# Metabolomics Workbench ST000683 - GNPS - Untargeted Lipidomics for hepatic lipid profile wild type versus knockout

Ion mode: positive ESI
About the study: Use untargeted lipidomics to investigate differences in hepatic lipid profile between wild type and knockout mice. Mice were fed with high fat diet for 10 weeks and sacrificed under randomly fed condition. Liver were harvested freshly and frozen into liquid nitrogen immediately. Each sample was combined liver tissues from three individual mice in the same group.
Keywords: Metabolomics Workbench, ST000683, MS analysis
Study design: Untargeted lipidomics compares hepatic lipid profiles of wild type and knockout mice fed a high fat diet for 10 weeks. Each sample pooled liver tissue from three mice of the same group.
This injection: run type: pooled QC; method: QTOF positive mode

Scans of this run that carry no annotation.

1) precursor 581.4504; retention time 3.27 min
59.0634 -> 22, 145.1080 -> 4, 219.1676 -> 5, 301.1382 -> 27, 301.1520 -> 15, 302.1435 -> 74, 303.1466 -> 39, 451.3302 -> 7, 521.1249 -> 9, 521.1732 -> 17, 521.2941 -> 14, 563.3747 -> 7, 564.3885 -> 5, 579.4846 -> 7, 581.4454 -> 100

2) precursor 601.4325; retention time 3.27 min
59.0628 -> 5, 217.0531 -> 1, 219.1672 -> 1, 220.1742 -> 2, 221.1808 -> 2, 261.0458 -> 2, 323.2285 -> 2, 328.1787 -> 1, 336.2817 -> 1, 413.3206 -> 16, 426.3365 -> 2, 454.3719 -> 1, 481.2162 -> 21, 499.2250 -> 1, 525.3701 -> 8, 541.2454 -> 3, 541.3270 -> 1, 541.3887 -> 1, 543.3871 -> 5, 601.4359 -> 100

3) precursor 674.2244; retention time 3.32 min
557.1671 -> 4, 614.1783 -> 71, 616.1773 -> 100, 674.2276 -> 30

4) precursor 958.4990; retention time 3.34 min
616.1768 -> 100, 674.2310 -> 34, 958.5059 -> 28

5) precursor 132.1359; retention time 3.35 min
58.0669 -> 13, 72.0815 -> 4, 86.0976 -> 98, 100.1125 -> 6, 114.1291 -> 9, 115.0900 -> 5, 132.1390 -> 100

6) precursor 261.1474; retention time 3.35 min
98.9767 -> 100, 99.9792 -> 20, 140.0000 -> 41, 141.0074 -> 15, 158.9888 -> 10, 159.0322 -> 28, 160.0025 -> 32, 160.0396 -> 24, 163.0713 -> 6, 201.0292 -> 11, 201.0654 -> 18, 201.1052 -> 22, 220.0572 -> 7, 226.1485 -> 11, 244.1558 -> 16, 244.1999 -> 16

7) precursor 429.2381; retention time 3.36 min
59.0628 -> 7, 165.0971 -> 2, 295.1961 -> 2, 309.1665 -> 2, 369.1658 -> 1, 383.3365 -> 3, 412.3826 -> 2, 429.2398 -> 100

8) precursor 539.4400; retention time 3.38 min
59.0630 -> 19, 105.0275 -> 1, 119.0826 -> 1, 175.1081 -> 1, 261.1131 -> 3, 413.2702 -> 1, 479.2179 -> 1, 481.2541 -> 8, 481.2856 -> 3, 495.3018 -> 1, 539.4456 -> 100

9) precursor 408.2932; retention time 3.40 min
136.0426 -> 5, 149.0232 -> 100, 167.0338 -> 13, 279.1589 -> 9, 349.2423 -> 5, 391.2821 -> 64, 408.2942 -> 35

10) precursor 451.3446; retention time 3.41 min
59.0632 -> 23, 60.0655 -> 4, 60.0827 -> 1, 173.0812 -> 2, 342.3019 -> 2, 349.2385 -> 8, 350.1770 -> 1, 350.2445 -> 29, 369.1844 -> 3, 391.2237 -> 1, 391.2684 -> 2, 392.1060 -> 1, 392.2890 -> 2, 410.2672 -> 8, 433.3657 -> 3, 433.4148 -> 2, 434.1570 -> 2, 434.3261 -> 2, 451.3433 -> 100

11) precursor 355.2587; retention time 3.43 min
89.1136 -> 2, 102.0936 -> 2, 149.0221 -> 3, 152.0573 -> 2, 165.0686 -> 3, 165.0749 -> 2, 186.9974 -> 2, 190.9067 -> 2, 199.0715 -> 2, 223.0809 -> 1, 235.0205 -> 2, 235.0476 -> 3, 235.0605 -> 1, 279.1659 -> 1, 295.0695 -> 3, 295.1907 -> 3, 295.2012 -> 1, 324.3215 -> 5, 338.3482 -> 5, 355.2582 -> 100

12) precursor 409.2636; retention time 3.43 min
71.0856 -> 4, 149.0233 -> 81, 150.0257 -> 50, 167.0332 -> 16, 168.0386 -> 6, 262.1547 -> 6, 279.1572 -> 7, 280.1616 -> 10, 349.2403 -> 71, 350.2411 -> 5, 392.2891 -> 100

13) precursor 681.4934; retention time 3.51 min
133.0855 -> 3, 446.2540 -> 2, 495.2772 -> 2, 496.2771 -> 5, 552.3232 -> 4, 552.3501 -> 2, 607.3935 -> 2, 608.3934 -> 8, 608.4178 -> 4, 621.1830 -> 2, 621.3497 -> 3, 646.4597 -> 2, 664.4580 -> 40, 672.9744 -> 11, 681.4932 -> 100

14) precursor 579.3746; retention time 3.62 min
301.1408 -> 100, 579.3802 -> 57

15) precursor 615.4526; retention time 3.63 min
89.0620 -> 2, 133.0876 -> 2, 177.1108 -> 3, 221.1391 -> 2, 225.1573 -> 1, 337.1260 -> 1, 337.2242 -> 3, 342.2042 -> 2, 413.2534 -> 2, 427.3227 -> 3, 468.3551 -> 2, 481.2234 -> 2, 490.0594 -> 2, 495.2281 -> 4, 496.1659 -> 2, 497.1629 -> 3, 498.1551 -> 3, 542.1584 -> 2, 555.1363 -> 3, 555.2524 -> 7, 555.3857 -> 1, 556.1713 -> 12, 557.1638 -> 23, 564.3679 -> 2, 598.4269 -> 3, 606.9452 -> 15, 607.4457 -> 3, 615.4523 -> 100

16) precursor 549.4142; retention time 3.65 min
85.0996 -> 1, 89.0600 -> 4, 133.0845 -> 9, 177.1072 -> 3, 177.1203 -> 3, 199.1216 -> 1, 204.9743 -> 2, 221.1370 -> 2, 265.1703 -> 2, 317.1093 -> 8, 341.3446 -> 2, 353.2149 -> 3, 377.1168 -> 3, 397.2323 -> 3, 406.2432 -> 2, 406.7483 -> 2, 414.7572 -> 3, 489.2584 -> 17, 532.2691 -> 5, 532.3785 -> 5, 540.8995 -> 31, 541.4040 -> 11, 547.3207 -> 2, 549.4153 -> 100

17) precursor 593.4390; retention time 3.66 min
59.0639 -> 1, 83.0833 -> 1, 85.0995 -> 2, 89.0587 -> 6, 133.0859 -> 7, 175.0977 -> 1, 177.1102 -> 4, 177.1214 -> 1, 203.0343 -> 1, 221.1310 -> 2, 221.1459 -> 2, 243.1466 -> 1, 279.1571 -> 3, 341.3579 -> 2, 413.2790 -> 5, 458.7915 -> 2, 531.2086 -> 2, 533.1296 -> 3, 533.2328 -> 6, 533.3301 -> 4, 576.3433 -> 1, 576.4072 -> 6, 576.4450 -> 1, 584.9000 -> 1, 584.9297 -> 12, 585.4367 -> 10, 591.5562 -> 3, 593.4392 -> 100

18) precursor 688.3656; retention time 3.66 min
105.0725 -> 6, 149.0188 -> 7, 149.0326 -> 3, 167.0321 -> 3, 245.0993 -> 3, 279.1575 -> 4, 280.1607 -> 6, 281.1602 -> 3, 285.1676 -> 12, 313.1664 -> 3, 391.2821 -> 19, 392.2858 -> 19, 393.2912 -> 15, 411.1979 -> 5, 413.2198 -> 4, 415.2284 -> 4, 431.2273 -> 22, 483.3581 -> 4, 503.2930 -> 3, 511.2464 -> 3, 547.4263 -> 4, 549.2678 -> 11, 551.2866 -> 36, 653.4440 -> 7, 653.5215 -> 3, 671.3372 -> 42, 671.5068 -> 4, 688.3697 -> 100

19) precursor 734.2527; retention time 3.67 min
616.1758 -> 100, 638.1505 -> 7, 674.2266 -> 19, 734.2509 -> 11

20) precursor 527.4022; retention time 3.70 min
89.0613 -> 5, 133.0869 -> 10, 155.1015 -> 2, 177.1140 -> 5, 221.1379 -> 4, 265.1654 -> 4, 353.2128 -> 2, 384.2454 -> 4, 392.7535 -> 3, 397.2371 -> 2, 459.2858 -> 3, 503.2941 -> 2, 510.3706 -> 3, 518.8895 -> 40, 519.3791 -> 3, 519.3945 -> 3, 525.7119 -> 2, 527.4003 -> 100

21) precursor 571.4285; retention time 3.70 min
89.0616 -> 8, 133.0860 -> 4, 168.1037 -> 2, 177.1088 -> 4, 199.1256 -> 2, 301.1386 -> 3, 413.2633 -> 32, 428.2571 -> 5, 562.8941 -> 12, 562.9236 -> 2, 563.4116 -> 3, 571.4267 -> 100

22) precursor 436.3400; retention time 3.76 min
88.1122 -> 2, 149.0234 -> 14, 158.1278 -> 1, 160.9883 -> 2, 167.0382 -> 1, 217.0565 -> 5, 235.0619 -> 1, 261.0417 -> 8, 275.1589 -> 2, 279.1652 -> 2, 365.3253 -> 1, 376.2668 -> 2, 377.1270 -> 22, 377.2504 -> 1, 378.1381 -> 2, 383.3241 -> 1, 391.2872 -> 14, 395.1016 -> 1, 401.2896 -> 1, 401.3281 -> 3, 401.3578 -> 1, 418.3629 -> 1, 419.1673 -> 1, 419.2369 -> 1, 419.3118 -> 7, 419.3734 -> 14, 419.3998 -> 1, 436.3426 -> 100

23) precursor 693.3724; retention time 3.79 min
59.0628 -> 6, 301.1422 -> 24, 302.1456 -> 32, 303.1533 -> 9, 413.2653 -> 39, 414.2707 -> 100, 415.2713 -> 84, 633.1715 -> 40

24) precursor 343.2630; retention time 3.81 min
131.0855 -> 4, 163.0744 -> 10, 199.1092 -> 4, 209.1333 -> 5, 241.1585 -> 4, 293.2305 -> 7, 301.1422 -> 11, 302.1451 -> 85, 311.2317 -> 7, 326.3106 -> 6, 327.0800 -> 14, 343.2598 -> 100

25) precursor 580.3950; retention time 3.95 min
119.0849 -> 34, 293.2121 -> 4, 301.1389 -> 61, 302.1442 -> 62, 429.3015 -> 4, 443.2775 -> 5, 563.3723 -> 96, 580.3976 -> 100

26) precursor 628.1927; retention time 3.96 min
207.0277 -> 7, 223.0636 -> 28, 241.0726 -> 5, 266.9985 -> 25, 281.0485 -> 15, 297.0855 -> 8, 341.0168 -> 19, 355.0709 -> 91, 371.1026 -> 100, 429.0889 -> 15, 445.1208 -> 32, 453.3507 -> 7, 453.3712 -> 5, 593.1479 -> 5, 611.1700 -> 9, 628.1959 -> 92

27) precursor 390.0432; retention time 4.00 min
59.0584 -> 6, 88.1132 -> 10, 89.0610 -> 5, 102.0678 -> 5, 111.0430 -> 8, 112.0488 -> 6, 112.0929 -> 5, 129.0542 -> 18, 130.0564 -> 8, 131.0591 -> 10, 133.0863 -> 10, 147.0690 -> 12, 148.0680 -> 5, 149.0249 -> 15, 167.0380 -> 4, 197.2248 -> 8, 261.1945 -> 8, 263.2388 -> 8, 279.1637 -> 8, 297.2791 -> 14, 313.2839 -> 8, 329.3141 -> 7, 355.2159 -> 6, 355.2461 -> 16, 355.2830 -> 42, 372.3202 -> 14, 373.2501 -> 8, 373.3190 -> 100

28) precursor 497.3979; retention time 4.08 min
59.0626 -> 75, 104.1072 -> 23, 184.0710 -> 46, 217.0594 -> 10, 219.1105 -> 13, 261.0406 -> 26, 377.0715 -> 11, 377.1274 -> 85, 377.2113 -> 9, 377.2905 -> 14, 392.3272 -> 25, 413.2722 -> 17, 414.2558 -> 18, 414.3205 -> 10, 415.2621 -> 38, 415.2783 -> 57, 420.3561 -> 100, 437.1839 -> 13, 437.2088 -> 18, 437.2871 -> 31, 437.3111 -> 78, 439.3246 -> 12, 461.3615 -> 10, 462.3696 -> 20, 462.4049 -> 13, 479.3753 -> 15, 480.3690 -> 29, 480.4060 -> 23

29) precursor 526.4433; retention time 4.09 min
59.0667 -> 4, 88.1121 -> 37, 125.0994 -> 2, 133.0828 -> 3, 177.1025 -> 5, 184.0746 -> 4, 185.0796 -> 7, 260.1227 -> 2, 301.1447 -> 2, 307.2940 -> 2, 327.1961 -> 2, 341.3029 -> 3, 375.2333 -> 2, 385.2691 -> 10, 413.2745 -> 10, 459.3823 -> 9, 491.2052 -> 7, 491.3653 -> 4, 491.3764 -> 2, 491.4123 -> 5, 491.4485 -> 5, 508.4254 -> 3, 509.3607 -> 9, 509.3883 -> 2, 509.4278 -> 8, 526.4423 -> 100

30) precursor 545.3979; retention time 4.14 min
149.0758 -> 6, 338.3057 -> 25, 415.3336 -> 100, 485.1177 -> 14, 486.2693 -> 4, 527.3845 -> 59

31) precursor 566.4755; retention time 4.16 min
88.1128 -> 32, 369.3514 -> 73, 479.3734 -> 5, 566.4734 -> 100

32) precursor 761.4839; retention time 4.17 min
184.0734 -> 7, 219.1747 -> 52, 337.2681 -> 2, 614.1955 -> 3, 744.4398 -> 4, 744.4802 -> 7, 759.1406 -> 3, 761.4890 -> 100

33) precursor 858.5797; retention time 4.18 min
184.0735 -> 4, 359.2581 -> 44, 385.2722 -> 54, 823.4869 -> 6, 841.5010 -> 22, 858.5731 -> 100

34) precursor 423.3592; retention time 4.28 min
59.0626 -> 14, 71.0894 -> 10, 86.0688 -> 11, 109.1060 -> 4, 123.1158 -> 4, 125.0046 -> 17, 135.0855 -> 4, 139.0737 -> 9, 145.1121 -> 37, 149.0208 -> 9, 156.9545 -> 10, 159.1138 -> 10, 166.0665 -> 15, 184.0747 -> 100, 185.1319 -> 10, 191.1857 -> 11, 214.9901 -> 11, 349.2702 -> 54, 350.2759 -> 65, 387.1782 -> 30, 405.3386 -> 23, 405.3820 -> 23, 414.7686 -> 16

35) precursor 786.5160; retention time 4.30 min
184.0726 -> 17, 335.2584 -> 42, 337.2742 -> 51, 751.4926 -> 5, 768.5565 -> 4, 769.4795 -> 8, 769.5041 -> 18, 786.5226 -> 100

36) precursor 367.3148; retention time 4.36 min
88.1127 -> 78, 89.1159 -> 27, 280.0959 -> 4, 322.3111 -> 8, 367.3171 -> 100

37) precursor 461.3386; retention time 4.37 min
59.0665 -> 7, 71.0618 -> 37, 149.0614 -> 9, 153.0538 -> 5, 177.0514 -> 29, 179.0656 -> 8, 217.1198 -> 5, 329.1514 -> 6, 373.3018 -> 28, 399.0409 -> 6, 401.3358 -> 5, 403.2968 -> 4, 408.3522 -> 4, 419.3409 -> 9, 419.3601 -> 38, 425.3195 -> 13, 425.3414 -> 4, 426.3666 -> 11, 443.3573 -> 100, 444.2610 -> 9

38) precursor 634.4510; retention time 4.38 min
291.2341 -> 2, 356.3206 -> 2, 498.1402 -> 5, 499.1468 -> 5, 499.1685 -> 2, 558.1633 -> 3, 561.1393 -> 2, 572.1566 -> 2, 572.1921 -> 11, 616.1807 -> 3, 617.1753 -> 39, 617.4183 -> 11, 619.3176 -> 3, 634.4506 -> 100

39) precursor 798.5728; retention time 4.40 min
149.0237 -> 17, 167.0327 -> 5, 184.0731 -> 13, 279.1570 -> 6, 391.2832 -> 100, 780.5530 -> 33

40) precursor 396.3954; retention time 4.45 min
59.0628 -> 79, 295.1930 -> 4, 337.3154 -> 7, 338.3424 -> 14, 379.3597 -> 3, 396.3945 -> 100

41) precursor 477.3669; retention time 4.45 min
59.0632 -> 28, 86.0712 -> 2, 149.0226 -> 2, 225.1573 -> 1, 229.0026 -> 2, 391.2868 -> 7, 394.2333 -> 2, 417.1815 -> 2, 435.1756 -> 1, 436.3069 -> 6, 460.2653 -> 1, 460.2784 -> 2, 460.3394 -> 3, 477.3687 -> 100

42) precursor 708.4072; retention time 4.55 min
88.1127 -> 10, 318.1229 -> 1, 412.3865 -> 1, 429.2483 -> 1, 430.2501 -> 1, 648.1464 -> 1, 648.1630 -> 1, 648.1750 -> 1, 648.3701 -> 1, 648.3811 -> 1, 650.1487 -> 1, 691.3555 -> 1, 691.3784 -> 1, 691.4695 -> 1, 691.5048 -> 1, 708.4124 -> 100

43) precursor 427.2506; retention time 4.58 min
88.1106 -> 2, 89.1150 -> 1, 105.0294 -> 2, 164.9829 -> 14, 179.0005 -> 25, 192.9863 -> 1, 247.0658 -> 8, 261.0797 -> 2, 329.1393 -> 2, 367.1343 -> 1, 409.3825 -> 3, 427.2525 -> 100

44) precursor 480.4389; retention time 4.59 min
88.1131 -> 100, 89.1154 -> 33, 167.0715 -> 5, 167.9954 -> 18, 273.2142 -> 4, 307.0354 -> 7, 364.1063 -> 5, 372.9717 -> 5, 392.2821 -> 5, 403.3514 -> 18, 414.2631 -> 5, 420.1658 -> 19, 420.3510 -> 13, 427.3523 -> 7, 439.1385 -> 20, 439.3152 -> 4, 445.3545 -> 16, 445.3803 -> 15, 462.2409 -> 19, 463.3736 -> 88, 480.4341 -> 67

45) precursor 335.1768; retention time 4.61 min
57.0725 -> 3, 149.0210 -> 6, 149.0363 -> 2, 159.0784 -> 5, 171.0796 -> 1, 187.1485 -> 3, 191.0525 -> 2, 193.0362 -> 6, 205.0425 -> 3, 205.0839 -> 2, 213.0668 -> 5, 213.1620 -> 2, 215.1363 -> 8, 223.0490 -> 9, 225.0659 -> 3, 243.1732 -> 10, 251.1857 -> 2, 252.2046 -> 10, 265.1265 -> 4, 271.2026 -> 27, 271.2290 -> 1, 277.1387 -> 2, 279.1089 -> 19, 281.1249 -> 5, 283.1502 -> 8, 300.1834 -> 2, 335.1792 -> 100

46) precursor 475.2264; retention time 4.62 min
147.0206 -> 6, 335.1753 -> 4, 361.0948 -> 5, 362.0989 -> 4, 363.1037 -> 7, 417.1562 -> 9, 418.1601 -> 26, 419.1638 -> 100, 475.2237 -> 80

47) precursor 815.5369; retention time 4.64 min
184.0755 -> 5, 195.1498 -> 1, 195.1845 -> 3, 219.1720 -> 11, 334.1657 -> 3, 334.1873 -> 3, 338.2803 -> 3, 339.2734 -> 1, 339.2845 -> 2, 340.2834 -> 1, 361.2685 -> 2, 363.2886 -> 2, 364.2793 -> 2, 552.3505 -> 2, 580.3526 -> 1, 639.4461 -> 1, 643.2981 -> 4, 656.5057 -> 5, 674.4868 -> 1, 756.1217 -> 1, 797.5073 -> 2, 798.4801 -> 5, 798.5430 -> 1, 815.5469 -> 100

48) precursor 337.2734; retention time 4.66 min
55.0583 -> 2, 59.0626 -> 33, 67.0561 -> 3, 81.0720 -> 3, 83.0849 -> 2, 93.0708 -> 2, 95.0870 -> 2, 263.2438 -> 2, 337.2722 -> 100

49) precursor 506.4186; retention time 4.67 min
88.1124 -> 45, 321.0392 -> 3, 321.1119 -> 2, 321.1277 -> 15, 335.1852 -> 5, 340.0425 -> 4, 377.0863 -> 13, 377.1052 -> 4, 377.1843 -> 25, 383.9867 -> 3, 386.2953 -> 6, 418.3887 -> 8, 428.3584 -> 4, 433.1405 -> 7, 433.1616 -> 15, 433.2492 -> 10, 446.0050 -> 4, 453.2144 -> 11, 471.2212 -> 3, 471.2365 -> 9, 488.4131 -> 7, 489.2118 -> 30, 489.3075 -> 49, 506.4164 -> 100

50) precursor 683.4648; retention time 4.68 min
454.1262 -> 5, 455.1292 -> 5, 509.1803 -> 5, 510.1854 -> 17, 511.1904 -> 24, 566.2510 -> 7, 567.2511 -> 20, 622.3135 -> 17, 623.3172 -> 100, 643.2884 -> 18

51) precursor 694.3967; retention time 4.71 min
74.0982 -> 9, 509.1878 -> 2, 565.2482 -> 1, 579.5336 -> 16, 621.3102 -> 17, 622.3080 -> 1, 694.3975 -> 100
